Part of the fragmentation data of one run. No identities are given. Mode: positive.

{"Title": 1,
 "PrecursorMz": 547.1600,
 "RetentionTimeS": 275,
 "mz": [139.0958, 139.9203, 184.0590, 205.0490, 228.0714, 239.2128, 259.0999, 260.0931, 277.1380, 281.0844, 283.1044, 286.1234, 293.2028, 315.2249, 366.0912, 366.1129, 375.2823, 384.1151, 384.2541, 385.1394, 396.1930, 404.2691, 416.0587, 444.0871, 451.3218, 453.1986, 483.1707, 489.2157, 492.2933, 501.1853, 519.2032, 529.1699, 529.1926, 529.3110, 530.1600, 530.1799],
 "h": [0.11, 0.16, 0.11, 0.10, 0.10, 0.10, 0.22, 0.13, 0.11, 0.13, 0.22, 0.22, 0.10, 0.10, 0.23, 0.51, 0.13, 0.31, 0.11, 0.12, 0.12, 0.11, 0.12, 0.12, 0.25, 0.10, 0.11, 0.10, 0.12, 0.45, 0.17, 1.00, 0.37, 0.24, 0.22, 0.25]}

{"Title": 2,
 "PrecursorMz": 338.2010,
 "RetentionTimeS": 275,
 "mz": [93.0725, 105.0694, 119.0900, 123.0792, 133.1012, 135.1154, 137.0953, 140.0705, 154.1251, 159.1199, 161.0898, 161.1108, 165.0932, 166.0962, 168.0643, 168.0746, 175.1126, 177.1287, 179.1059, 181.1329, 192.1384, 203.1079, 220.1337, 221.1149, 238.1432, 250.1454, 320.2231],
 "h": [0.05, 0.05, 0.08, 0.19, 0.07, 0.07, 0.05, 0.07, 0.05, 0.05, 0.04, 0.06, 1.00, 0.08, 0.09, 0.04, 0.05, 0.05, 0.08, 0.05, 0.09, 0.11, 0.13, 0.08, 0.24, 0.04, 0.14]}

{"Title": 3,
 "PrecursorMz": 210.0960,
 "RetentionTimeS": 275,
 "mz": [77.0356, 85.0279, 86.9611, 105.0399, 105.0626, 107.0175, 107.0528, 107.0867, 112.1145, 119.0821, 120.0427, 121.0624, 122.1125, 126.9864, 128.9874, 131.0895, 132.0570, 136.0368, 136.0756, 137.8160, 138.0826, 138.0919, 145.1017, 147.0792, 151.1079, 153.0568, 153.0722, 168.0781, 168.0861, 176.0725, 182.1015, 184.0782, 184.1811, 195.1048, 208.1141, 210.0962],
 "h": [0.04, 0.05, 0.06, 0.05, 0.05, 0.07, 0.05, 0.17, 0.05, 0.06, 0.05, 0.05, 0.07, 0.05, 0.05, 0.09, 0.13, 0.09, 0.07, 0.05, 0.05, 0.06, 0.05, 0.05, 0.05, 0.08, 0.13, 0.06, 0.05, 0.05, 0.06, 0.08, 0.05, 1.00, 0.10, 0.10]}

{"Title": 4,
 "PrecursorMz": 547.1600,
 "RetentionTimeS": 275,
 "mz": [100.0797, 112.1138, 154.0914, 167.1129, 180.1096, 209.0095, 235.0977, 235.1481, 247.0683, 247.1875, 250.1840, 282.1807, 283.1114, 288.0422, 316.0750, 341.0664, 342.1626, 349.1750, 366.0971, 366.1125, 376.1405, 379.0256, 385.1267, 416.1428, 457.1697, 457.1958, 461.0846, 480.4095, 487.2479, 501.1755, 519.1869, 529.1431, 529.1650, 529.3054, 530.1749, 530.1890],
 "h": [0.15, 0.17, 0.28, 0.15, 0.21, 0.13, 0.15, 0.17, 0.15, 0.19, 0.13, 0.13, 0.21, 0.13, 0.15, 0.16, 0.27, 0.13, 0.21, 0.14, 0.13, 0.13, 0.17, 0.13, 0.14, 0.16, 0.41, 0.13, 0.13, 0.30, 0.33, 0.22, 1.00, 0.24, 0.18, 0.21]}

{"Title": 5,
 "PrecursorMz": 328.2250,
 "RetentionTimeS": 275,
 "mz": [81.0762, 98.0947, 100.1129, 100.1215, 107.0883, 109.0987, 112.1117, 118.0846, 123.0853, 125.0963, 128.1097, 135.1034, 142.9740, 145.1326, 161.0596, 165.1028, 167.1130, 173.0862, 176.1084, 176.1165, 184.1704, 186.1024, 200.0768, 202.0843, 227.0336, 228.1035, 236.1578, 237.0708, 246.1474, 247.1501, 252.1078, 257.1158, 268.0340, 310.1530, 311.0572, 328.2219],
 "h": [0.31, 0.13, 0.38, 0.11, 0.12, 0.11, 0.12, 0.13, 0.10, 0.10, 0.24, 0.13, 0.11, 0.09, 0.16, 0.14, 0.09, 0.12, 0.16, 0.09, 0.13, 0.21, 0.09, 0.11, 0.10, 0.16, 0.11, 0.13, 0.29, 0.12, 0.09, 0.12, 0.23, 0.25, 1.00, 0.11]}

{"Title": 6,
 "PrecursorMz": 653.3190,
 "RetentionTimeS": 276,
 "mz": [112.1109, 158.0698, 207.0687, 215.1373, 235.0530, 277.1487, 296.1420, 296.1537, 302.2225, 326.1287, 339.0912, 343.1679, 347.1125, 351.1539, 353.1006, 374.0345, 375.1589, 387.1801, 398.1771, 403.0779, 407.1273, 430.1387, 449.0648, 517.1724, 525.2581, 543.6304, 545.0630, 548.1649, 565.2663, 570.1197, 578.1496, 579.1172, 591.2277, 609.3813, 612.1469, 615.2374],
 "h": [0.43, 0.60, 0.60, 0.87, 0.43, 0.47, 0.45, 0.45, 0.43, 0.51, 0.70, 0.47, 0.43, 0.68, 0.47, 0.64, 0.70, 0.60, 0.49, 0.60, 0.94, 0.55, 0.53, 0.53, 0.49, 0.45, 0.72, 0.49, 0.89, 0.51, 0.60, 1.00, 0.64, 0.51, 0.60, 0.51]}

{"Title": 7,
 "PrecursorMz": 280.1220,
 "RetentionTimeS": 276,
 "mz": [91.0533, 105.0740, 107.0842, 108.0730, 133.1002, 133.1118, 134.0319, 136.0749, 136.0867, 137.0921, 143.0843, 145.0912, 148.0801, 161.0973, 173.0935, 174.1276, 175.1364, 178.0910, 178.1289, 184.1184, 185.0496, 187.0955, 188.1435, 201.0416, 201.0494, 202.0418, 202.0516, 202.1180, 202.1255, 220.1360, 220.1532, 234.1740, 234.1866, 235.1965, 245.0713, 262.1801],
 "h": [0.19, 0.16, 0.12, 0.14, 0.55, 0.18, 0.33, 0.34, 0.22, 0.12, 0.13, 0.22, 0.20, 0.17, 0.12, 0.29, 0.12, 0.17, 0.12, 0.14, 0.14, 0.14, 0.22, 0.26, 0.11, 0.25, 0.89, 0.45, 0.88, 0.53, 0.13, 0.12, 0.25, 0.15, 0.16, 1.00]}

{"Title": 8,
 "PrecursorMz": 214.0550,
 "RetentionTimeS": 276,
 "mz": [92.0489, 136.0409, 157.0872, 157.0948, 158.0952, 158.1035, 170.0954, 186.0920, 187.0968],
 "h": [0.06, 0.07, 0.07, 0.06, 0.17, 0.04, 0.08, 1.00, 0.08]}

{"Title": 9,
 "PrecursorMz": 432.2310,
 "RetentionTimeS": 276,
 "mz": [126.0532, 129.0494, 165.0993, 174.1440, 190.1098, 190.1251, 208.1335, 226.1133, 265.1104, 268.1161, 334.1753, 346.0958, 370.2030, 396.2394, 414.2025, 414.2498, 415.2509, 415.2643],
 "h": [0.19, 0.04, 0.07, 0.05, 0.04, 0.09, 0.30, 0.06, 0.04, 0.05, 0.05, 0.04, 0.05, 0.66, 0.04, 1.00, 0.11, 0.08]}

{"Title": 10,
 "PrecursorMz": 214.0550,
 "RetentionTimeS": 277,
 "mz": [143.0791, 157.0875, 158.0959, 170.0961, 185.0863, 186.0914, 187.0976],
 "h": [0.06, 0.08, 0.15, 0.12, 0.04, 1.00, 0.08]}

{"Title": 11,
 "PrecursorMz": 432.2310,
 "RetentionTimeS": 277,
 "mz": [108.0449, 108.0831, 112.1100, 126.0553, 208.1333, 209.1319, 226.1443, 244.1558, 314.1670, 375.1901, 378.2357, 379.2305, 396.2133, 396.2379, 397.2330, 397.2468, 414.2442, 414.2582, 415.2411, 415.2588, 432.2335],
 "h": [0.10, 0.05, 0.04, 0.23, 0.41, 0.04, 0.06, 0.10, 0.05, 0.04, 0.07, 0.05, 0.06, 0.84, 0.04, 0.10, 1.00, 0.44, 0.06, 0.09, 0.12]}

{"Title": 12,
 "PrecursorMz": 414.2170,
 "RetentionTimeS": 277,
 "mz": [83.0886, 85.0313, 100.0786, 100.1087, 100.1166, 108.0472, 112.1168, 114.0914, 114.0992, 126.0535, 126.0580, 127.1269, 137.0982, 144.0749, 149.0191, 151.0790, 208.1305, 213.1983, 219.1271, 226.1428, 230.2180, 244.1448, 247.0606, 253.0416, 265.2274, 266.2159, 279.2093, 294.0980, 301.2547, 315.1589, 325.1856, 378.3256, 396.3195, 396.3343, 397.2950, 397.3118],
 "h": [0.26, 0.16, 0.26, 0.18, 0.23, 0.17, 0.29, 1.00, 0.44, 0.48, 0.19, 0.13, 0.13, 0.16, 0.15, 0.14, 0.51, 0.24, 0.14, 0.34, 0.20, 0.25, 0.13, 0.17, 0.30, 0.31, 0.23, 0.13, 0.40, 0.15, 0.18, 0.16, 0.73, 0.21, 0.14, 0.68]}

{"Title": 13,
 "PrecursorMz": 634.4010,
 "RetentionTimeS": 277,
 "mz": [109.0283, 131.0724, 165.0905, 177.1087, 245.1097, 297.0719, 299.1516, 334.0767, 335.2012, 353.1039, 366.1811, 366.9949, 367.0486, 370.1785, 378.0931, 388.1578, 390.1777, 392.1234, 397.1586, 410.1537, 428.0647, 450.3922, 543.2693, 554.9764, 559.2894, 562.2215, 567.6407, 571.1558, 577.6983, 589.2715, 593.1583, 594.2163, 597.1325, 616.2725, 617.1738, 627.3060],
 "h": [0.51, 0.59, 0.51, 0.45, 0.47, 0.53, 0.53, 0.90, 0.98, 0.45, 0.57, 0.53, 0.49, 0.47, 0.71, 0.80, 0.67, 0.57, 0.75, 0.75, 0.45, 0.49, 0.75, 0.51, 0.53, 0.67, 0.73, 0.49, 0.59, 0.65, 0.49, 0.53, 0.47, 0.67, 0.53, 1.00]}

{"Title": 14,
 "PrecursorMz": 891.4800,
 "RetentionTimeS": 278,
 "mz": [164.0978, 258.1162, 384.7272, 514.1467, 531.1780, 558.4128, 563.2565, 565.1317, 615.3498, 652.7204, 657.3257, 693.6116, 698.3508, 706.5662, 729.0757, 757.3802, 775.3320, 777.9078, 785.7215, 811.2516, 814.2421, 831.2610, 839.2115, 851.1718, 851.8260, 851.8679, 853.3370, 873.2678, 873.3722, 874.2303, 883.2897, 883.8964, 886.9775, 887.5590, 887.6822, 891.4791],
 "h": [0.02, 0.01, 0.01, 0.02, 0.01, 0.01, 0.02, 0.01, 0.01, 0.01, 0.02, 0.01, 0.01, 0.01, 0.01, 0.01, 0.01, 0.01, 0.01, 0.01, 0.01, 0.01, 0.01, 0.01, 0.01, 0.01, 0.01, 0.02, 0.01, 0.01, 0.01, 0.01, 0.01, 0.01, 0.03, 1.00]}

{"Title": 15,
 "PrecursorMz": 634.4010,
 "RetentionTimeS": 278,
 "mz": [87.0508, 89.0622, 133.0866, 156.1382, 177.1131, 182.1558, 200.1333, 245.0375, 263.0110, 265.1607, 285.1102, 305.0984, 306.0969, 328.2617, 339.0424, 354.2024, 356.1810, 356.2107, 365.1946, 382.0735, 402.6910, 410.1930, 425.2746, 473.1163, 498.8978, 499.4703, 536.1564, 558.1653, 559.8252, 580.6744, 587.3583, 595.0526, 617.1749, 617.3561, 626.7350, 632.3019],
 "h": [0.16, 0.13, 0.61, 0.13, 1.00, 0.23, 0.15, 0.20, 0.25, 0.13, 0.12, 0.26, 0.14, 0.12, 0.23, 0.25, 0.12, 0.14, 0.20, 0.12, 0.12, 0.13, 0.12, 0.12, 0.29, 0.13, 0.13, 0.13, 0.18, 0.17, 0.14, 0.14, 0.23, 0.24, 0.26, 0.14]}

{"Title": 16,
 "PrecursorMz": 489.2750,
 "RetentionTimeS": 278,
 "mz": [91.0540, 129.1059, 136.0771, 137.0731, 149.0749, 156.1441, 172.1395, 174.1474, 175.1572, 177.1151, 180.1351, 195.0715, 207.1590, 208.1361, 208.1477, 208.1597, 236.1327, 237.0785, 238.1838, 243.1164, 249.0509, 274.0702, 299.0608, 314.1959, 329.1152, 340.2564, 361.2749, 411.2148, 429.2581, 436.2744, 447.2737, 447.3175, 453.2825, 461.1205, 471.2350, 472.2849],
 "h": [0.28, 0.30, 0.32, 0.43, 0.28, 0.41, 0.28, 0.47, 0.38, 0.29, 0.78, 1.00, 0.29, 0.28, 0.30, 0.28, 0.53, 0.29, 0.45, 0.32, 0.50, 0.33, 0.29, 0.46, 0.28, 0.34, 0.32, 0.40, 0.33, 0.51, 0.39, 0.32, 0.29, 0.49, 0.29, 0.56]}

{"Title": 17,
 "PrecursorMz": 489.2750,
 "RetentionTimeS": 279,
 "mz": [99.0942, 103.0401, 145.0972, 152.0807, 157.1472, 173.1297, 199.1217, 219.0391, 226.1469, 252.1282, 286.1133, 287.0653, 300.1379, 307.0966, 321.1358, 324.2630, 335.1996, 340.0699, 340.1693, 342.1957, 344.0802, 344.1745, 350.7385, 356.2903, 359.6616, 360.1454, 370.1677, 394.1942, 409.1698, 409.1887, 415.8117, 424.2423, 426.1802, 436.2289, 445.2242, 472.2401],
 "h": [0.37, 0.38, 0.29, 0.75, 0.45, 0.33, 0.29, 0.32, 0.44, 0.32, 0.37, 0.30, 0.29, 0.37, 0.34, 0.67, 0.30, 0.34, 0.31, 0.41, 0.41, 0.73, 0.31, 0.70, 0.39, 0.40, 0.32, 0.34, 1.00, 0.39, 0.40, 0.54, 0.80, 0.38, 0.34, 0.31]}

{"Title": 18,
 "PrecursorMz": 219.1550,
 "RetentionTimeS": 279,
 "mz": [94.0683, 120.0817, 121.0862, 137.1070],
 "h": [0.06, 1.00, 0.10, 0.13]}

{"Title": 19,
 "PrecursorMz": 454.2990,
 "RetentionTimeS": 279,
 "mz": [116.1143, 119.0901, 152.1173, 175.1231, 193.1289, 203.0498, 214.1438, 214.1569, 237.1173, 241.1928, 242.1961, 244.1457, 253.1141, 261.2309, 305.0112, 342.2306, 344.1134, 365.2038, 390.2226, 419.2147, 424.6543, 436.2432, 437.1861, 437.2464, 437.2944],
 "h": [0.05, 0.04, 0.05, 0.09, 0.08, 0.08, 0.05, 0.07, 0.05, 1.00, 0.05, 0.04, 0.04, 0.11, 0.06, 0.05, 0.12, 0.06, 0.05, 0.06, 0.06, 0.10, 0.07, 0.05, 0.04]}

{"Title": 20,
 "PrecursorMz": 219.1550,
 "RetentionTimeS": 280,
 "mz": [79.0615, 83.0937, 91.0578, 93.0712, 119.0912, 120.0827, 121.0776, 137.1045, 137.1135, 145.0871, 145.1051, 159.9157, 162.1295, 177.0290],
 "h": [0.04, 0.05, 0.11, 0.09, 0.05, 1.00, 0.09, 0.16, 0.09, 0.04, 0.04, 0.06, 0.04, 0.04]}

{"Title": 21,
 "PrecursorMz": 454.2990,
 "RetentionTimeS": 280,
 "mz": [94.0658, 107.0715, 112.1085, 114.0901, 130.0422, 133.1041, 149.0241, 156.1335, 168.1121, 189.0570, 196.1403, 203.0828, 207.0729, 211.0981, 214.1381, 214.1473, 237.2277, 241.1884, 241.1988, 242.2031, 245.1895, 270.0760, 273.0515, 286.1642, 291.9992, 295.1356, 311.1793, 337.1353, 344.2278, 364.0811, 393.2773, 395.1883, 433.7174, 436.2628, 437.1788, 437.2345],
 "h": [0.06, 0.05, 0.13, 0.11, 0.05, 0.05, 0.07, 0.05, 0.06, 0.06, 0.05, 0.06, 0.07, 0.07, 0.11, 0.11, 0.05, 1.00, 0.85, 0.08, 0.06, 0.05, 0.05, 0.06, 0.06, 0.06, 0.05, 0.06, 0.06, 0.05, 0.06, 0.05, 0.07, 0.08, 0.07, 0.08]}

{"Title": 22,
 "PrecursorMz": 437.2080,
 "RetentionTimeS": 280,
 "mz": [83.0852, 112.1071, 112.1138, 149.0249, 176.1190, 184.0950, 203.1272, 204.9803, 214.0205, 215.0866, 222.1403, 231.1082, 232.0766, 233.0616, 237.0738, 264.0899, 265.1135, 266.0634, 274.1233, 281.1053, 286.0956, 293.1364, 329.1429, 352.2723, 360.2267, 369.1434, 370.0959, 379.2778, 392.0969, 393.1757, 394.2782, 395.2322, 417.2692, 419.2314, 420.2228, 420.2456],
 "h": [0.66, 0.61, 1.00, 0.22, 0.22, 0.25, 0.23, 0.52, 0.30, 0.25, 0.32, 0.30, 0.34, 0.33, 0.22, 0.31, 0.24, 0.27, 0.31, 0.34, 0.27, 0.34, 0.25, 0.27, 0.25, 0.27, 0.45, 0.28, 0.25, 0.35, 0.23, 0.28, 0.41, 0.80, 0.36, 0.41]}

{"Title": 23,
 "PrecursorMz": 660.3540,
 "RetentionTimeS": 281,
 "mz": [103.0587, 139.0733, 186.1159, 199.1115, 259.0500, 275.0627, 283.2374, 305.1024, 318.0770, 335.1489, 347.0961, 362.1878, 378.1136, 378.1917, 435.0913, 436.1365, 437.2288, 460.1817, 467.1481, 476.8000, 491.1287, 491.1699, 519.1422, 534.7167, 535.6461, 542.2546, 570.2722, 576.6139, 596.1423, 620.0897, 632.1102, 633.1705, 633.3942, 634.2507, 643.2805, 651.2084],
 "h": [0.25, 0.25, 0.25, 0.25, 0.30, 0.52, 0.27, 0.45, 0.81, 0.26, 0.29, 1.00, 0.39, 0.46, 0.35, 0.46, 0.27, 0.40, 0.29, 0.69, 0.36, 0.31, 0.92, 0.26, 0.39, 0.31, 0.65, 0.42, 0.33, 0.33, 0.29, 0.26, 0.32, 0.26, 0.29, 0.30]}

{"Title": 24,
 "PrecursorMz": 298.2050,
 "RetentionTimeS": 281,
 "mz": [84.0431, 84.0815, 95.0878, 97.0970, 112.1151, 117.0370, 121.1079, 125.0953, 128.0229, 130.1278, 132.0540, 134.0699, 135.1135, 135.1239, 142.0969, 147.0930, 149.0982, 152.0786, 153.1294, 162.1265, 180.1410, 190.1262, 195.0488, 198.1444, 198.1534, 199.1520, 216.1576, 216.9793, 217.1099, 218.2012, 219.1159, 240.0939, 252.1489, 255.1855, 260.1381, 268.1755],
 "h": [0.05, 0.04, 0.04, 0.07, 1.00, 0.05, 0.06, 0.09, 0.05, 0.07, 0.07, 0.07, 0.12, 0.06, 0.06, 0.07, 0.07, 0.10, 0.07, 0.10, 0.22, 0.06, 0.05, 0.07, 0.09, 0.05, 0.06, 0.06, 0.07, 0.07, 0.09, 0.07, 0.05, 0.06, 0.07, 0.06]}

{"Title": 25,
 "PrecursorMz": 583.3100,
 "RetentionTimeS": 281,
 "mz": [111.0467, 114.0942, 152.0544, 155.0698, 171.0289, 257.0719, 275.2093, 291.0664, 293.1304, 293.2081, 297.0757, 299.1793, 301.0718, 302.1463, 303.1474, 305.0940, 305.1050, 306.1013, 338.6902, 357.3095, 370.7109, 383.2240, 403.2343, 407.7988, 434.1440, 445.1539, 461.2430, 470.6899, 500.0436, 512.2762, 518.2189, 525.8835, 549.1710, 565.2039, 567.1871, 570.6513],
 "h": [0.11, 0.15, 0.09, 0.08, 0.08, 0.10, 0.10, 0.13, 0.15, 0.10, 0.08, 0.18, 0.11, 0.11, 0.11, 0.56, 1.00, 0.40, 0.26, 0.11, 0.17, 0.14, 0.14, 0.11, 0.08, 0.09, 0.21, 0.09, 0.08, 0.10, 0.16, 0.13, 0.10, 0.08, 0.10, 0.11]}

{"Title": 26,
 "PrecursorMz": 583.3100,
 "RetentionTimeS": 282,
 "mz": [108.0892, 112.1161, 128.1070, 188.1359, 204.9850, 207.0711, 213.0532, 217.0426, 252.1750, 275.1735, 283.1302, 288.1561, 297.2274, 301.1016, 305.0963, 305.1075, 314.2393, 315.1093, 339.0084, 353.1792, 403.2229, 429.1693, 431.8994, 441.1700, 453.1812, 457.1252, 466.1861, 468.3242, 483.2933, 485.9138, 521.2394, 536.3379, 539.3029, 541.2880, 566.2733, 566.3152],
 "h": [0.20, 0.24, 0.14, 0.21, 0.17, 0.25, 0.18, 0.15, 0.15, 0.15, 0.19, 0.16, 0.16, 0.15, 0.81, 1.00, 0.19, 0.41, 0.21, 0.25, 0.15, 0.38, 0.54, 0.23, 0.15, 0.23, 0.15, 0.29, 0.19, 0.19, 0.19, 0.15, 0.27, 0.17, 0.15, 0.15]}

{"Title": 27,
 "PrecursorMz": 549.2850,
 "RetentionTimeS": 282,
 "mz": [133.0924, 153.0135, 171.0906, 173.1335, 193.0904, 207.0648, 223.1433, 226.0379, 236.1145, 263.7324, 275.1337, 289.1943, 291.0552, 307.3329, 312.1189, 327.0590, 331.1885, 343.0776, 352.9221, 389.1383, 405.3073, 408.2285, 414.1689, 446.9013, 447.0490, 462.1344, 468.2259, 478.1890, 487.1552, 491.2697, 517.1423, 532.0674],
 "h": [0.17, 0.27, 0.25, 0.26, 0.17, 0.16, 0.22, 0.16, 0.15, 0.16, 0.18, 0.19, 0.17, 0.19, 0.23, 0.29, 0.15, 0.20, 0.28, 0.27, 1.00, 0.36, 0.15, 0.15, 0.17, 0.15, 0.43, 0.19, 0.25, 0.17, 0.19, 0.20]}

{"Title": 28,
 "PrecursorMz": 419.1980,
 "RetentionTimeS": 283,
 "mz": [95.9767, 98.1028, 140.0663, 144.1058, 146.1257, 149.0237, 150.0367, 161.1211, 195.1468, 198.0899, 199.1008, 203.0670, 207.0680, 212.0645, 212.9820, 215.0630, 262.1571, 264.1948, 265.1272, 278.1453, 281.1071, 284.1669, 291.0852, 292.1628, 305.1076, 316.1906, 319.1314, 337.2066, 339.1228, 346.2580, 350.0877, 376.1505, 379.1421, 379.1793, 383.2144, 384.2348],
 "h": [0.38, 0.70, 0.56, 0.48, 0.45, 0.51, 0.37, 0.39, 0.53, 0.62, 0.36, 0.37, 0.81, 0.36, 0.45, 0.57, 0.37, 0.52, 0.36, 0.39, 1.00, 0.62, 0.49, 0.46, 0.47, 0.53, 0.44, 0.45, 0.36, 0.43, 0.77, 0.39, 0.74, 0.47, 0.51, 0.46]}

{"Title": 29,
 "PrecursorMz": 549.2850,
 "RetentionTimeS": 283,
 "mz": [115.1017, 132.0897, 174.1438, 199.0973, 208.1649, 264.1688, 267.0955, 268.0978, 272.0597, 280.1927, 284.1299, 287.1529, 310.2063, 312.1492, 325.1410, 329.1920, 340.2440, 379.1655, 386.2125, 390.2326, 397.1052, 404.1559, 408.2220, 412.1559, 415.1107, 418.0826, 426.1656, 441.0736, 475.2580, 491.2316, 504.1696, 505.2362, 519.2559, 522.1251, 531.1329, 532.4414],
 "h": [0.73, 0.44, 0.41, 0.53, 0.58, 0.66, 0.54, 0.42, 0.46, 0.42, 0.76, 0.76, 0.51, 0.47, 0.66, 0.44, 0.54, 0.44, 0.88, 1.00, 0.49, 0.53, 0.83, 0.56, 0.49, 0.42, 0.44, 0.58, 0.47, 0.51, 0.42, 0.61, 0.47, 0.53, 0.80, 0.46]}

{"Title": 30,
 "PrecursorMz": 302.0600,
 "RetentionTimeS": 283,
 "mz": [67.0540, 78.0241, 93.9889, 105.0759, 112.1110, 114.0855, 114.0934, 115.0082, 123.0084, 132.0177, 134.0711, 137.0911, 142.1252, 149.0201, 149.0260, 151.1113, 152.0448, 154.0111, 159.1214, 160.9934, 161.1353, 167.9960, 168.0069, 170.0471, 174.0991, 175.0739, 177.0738, 188.1033, 191.1768, 193.0707, 204.9843, 221.1320, 237.1118, 261.0578, 281.0409, 284.2016],
 "h": [0.11, 0.18, 1.00, 0.09, 0.09, 0.08, 0.23, 0.11, 0.49, 0.82, 0.07, 0.08, 0.07, 0.11, 0.09, 0.07, 0.09, 0.23, 0.09, 0.08, 0.18, 0.31, 0.13, 0.12, 0.09, 0.11, 0.07, 0.08, 0.09, 0.11, 0.53, 0.08, 0.07, 0.12, 0.07, 0.09]}

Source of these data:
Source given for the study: cover crops
Preparation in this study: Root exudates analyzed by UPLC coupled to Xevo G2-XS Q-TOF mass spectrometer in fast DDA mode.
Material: root exudate
Project: CoverCrop RootExudates LCMS/MS DDA
